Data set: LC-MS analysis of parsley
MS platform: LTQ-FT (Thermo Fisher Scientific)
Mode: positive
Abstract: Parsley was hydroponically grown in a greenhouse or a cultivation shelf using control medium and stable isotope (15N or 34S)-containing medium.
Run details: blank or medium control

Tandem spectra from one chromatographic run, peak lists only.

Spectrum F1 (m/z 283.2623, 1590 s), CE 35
strong (>30%): 247.228 265.176
medium (5-30%): 81.008 94.996 96.952 109.034 120.970 135.141 149.093 163.108 165.116 177.166 241.279 267.069

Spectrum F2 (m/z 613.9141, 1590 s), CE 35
strong (>30%): 504.101 516.456 567.817 595.538
medium (5-30%): 358.076 586.759

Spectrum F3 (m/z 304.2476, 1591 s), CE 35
strong (>30%): 286.817
medium (5-30%): 198.913 228.082 262.867 280.925 286.022
weak (<5%): 263.820

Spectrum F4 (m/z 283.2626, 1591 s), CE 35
strong (>30%): 247.271 265.214
medium (5-30%): 95.058 96.936 108.931 121.097 123.078 135.047 149.021 163.101 177.157 191.236 241.229 267.019

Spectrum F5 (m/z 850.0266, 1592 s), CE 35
strong (>30%): 803.572 806.926 830.732 831.556

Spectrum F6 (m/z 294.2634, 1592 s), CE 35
strong (>30%): 249.011
medium (5-30%): 275.956

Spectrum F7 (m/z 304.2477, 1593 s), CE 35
strong (>30%): 285.976 286.849
medium (5-30%): 199.050 258.085 262.946

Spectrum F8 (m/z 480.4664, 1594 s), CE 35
strong (>30%): 262.187 374.804 393.036 424.916 444.251 445.292 461.779 463.009

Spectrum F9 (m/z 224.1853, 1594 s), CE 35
strong (>30%): 182.799 207.049
medium (5-30%): 208.060

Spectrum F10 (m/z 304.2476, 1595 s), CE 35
strong (>30%): 286.032 286.924
medium (5-30%): 198.926 258.132 262.904 263.890

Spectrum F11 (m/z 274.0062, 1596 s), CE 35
strong (>30%): 162.996 227.899 255.093 255.751
medium (5-30%): 95.073 149.170 177.107 200.967 202.232 203.056 204.189 213.999 215.182 232.982

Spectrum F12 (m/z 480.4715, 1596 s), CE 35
strong (>30%): 270.930 303.353 461.736 465.760
medium (5-30%): 329.390 407.049 412.856 434.808 439.775 463.062 464.430

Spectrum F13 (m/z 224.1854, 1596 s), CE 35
strong (>30%): 182.909 207.075
medium (5-30%): 200.836 205.978 208.076

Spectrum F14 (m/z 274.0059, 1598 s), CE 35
strong (>30%): 108.938 119.127 123.107 161.057 163.155 177.231 202.077 217.106 232.843
medium (5-30%): 133.152 146.882 149.112 198.928 201.077

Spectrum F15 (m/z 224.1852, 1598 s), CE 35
strong (>30%): 182.902 207.116
medium (5-30%): 178.019 206.223 208.091
weak (<5%): 200.822 204.054

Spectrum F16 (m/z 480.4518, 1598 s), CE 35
strong (>30%): 268.277 345.032 353.365 444.132 461.939 463.078
medium (5-30%): 382.177 394.043 400.993 434.112

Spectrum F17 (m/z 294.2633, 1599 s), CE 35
strong (>30%): 249.091
medium (5-30%): 276.008

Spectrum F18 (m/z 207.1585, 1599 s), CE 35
strong (>30%): 132.979 145.104 151.087
medium (5-30%): 88.901 189.105

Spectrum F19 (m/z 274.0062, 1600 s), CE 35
strong (>30%): 158.844 160.940 163.193 217.236 229.064 256.996
medium (5-30%): 134.970 138.984 147.064 149.043 189.244 191.075 192.127 215.223

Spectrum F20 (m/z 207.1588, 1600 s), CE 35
strong (>30%): 133.069 151.069
medium (5-30%): 89.004 145.018 189.125

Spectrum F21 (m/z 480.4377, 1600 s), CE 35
strong (>30%): 282.748 393.193 407.117 435.298 452.751 463.098
medium (5-30%): 334.214 433.922 445.160 466.552

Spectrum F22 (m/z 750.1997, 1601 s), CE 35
strong (>30%): 506.251
medium (5-30%): 661.836

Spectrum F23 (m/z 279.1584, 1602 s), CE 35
strong (>30%): 148.906 204.840
medium (5-30%): 167.010 261.069

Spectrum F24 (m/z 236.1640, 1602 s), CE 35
strong (>30%): 165.990
medium (5-30%): 151.061

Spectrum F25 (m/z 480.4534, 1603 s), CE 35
strong (>30%): 305.271 433.811 461.889 462.698
medium (5-30%): 207.875 401.098 420.885 427.205 439.281

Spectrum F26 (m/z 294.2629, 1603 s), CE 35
strong (>30%): 249.065
weak (<5%): 276.044

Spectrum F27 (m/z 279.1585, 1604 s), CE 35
strong (>30%): 204.857
medium (5-30%): 149.002 237.894 261.107
weak (<5%): 232.938

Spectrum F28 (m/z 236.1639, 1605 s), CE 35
strong (>30%): 166.001
medium (5-30%): 151.045

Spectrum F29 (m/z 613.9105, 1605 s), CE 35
strong (>30%): 357.457 529.030 567.720

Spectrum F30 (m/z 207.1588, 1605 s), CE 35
strong (>30%): 133.027 145.062 151.039
medium (5-30%): 88.968 189.052
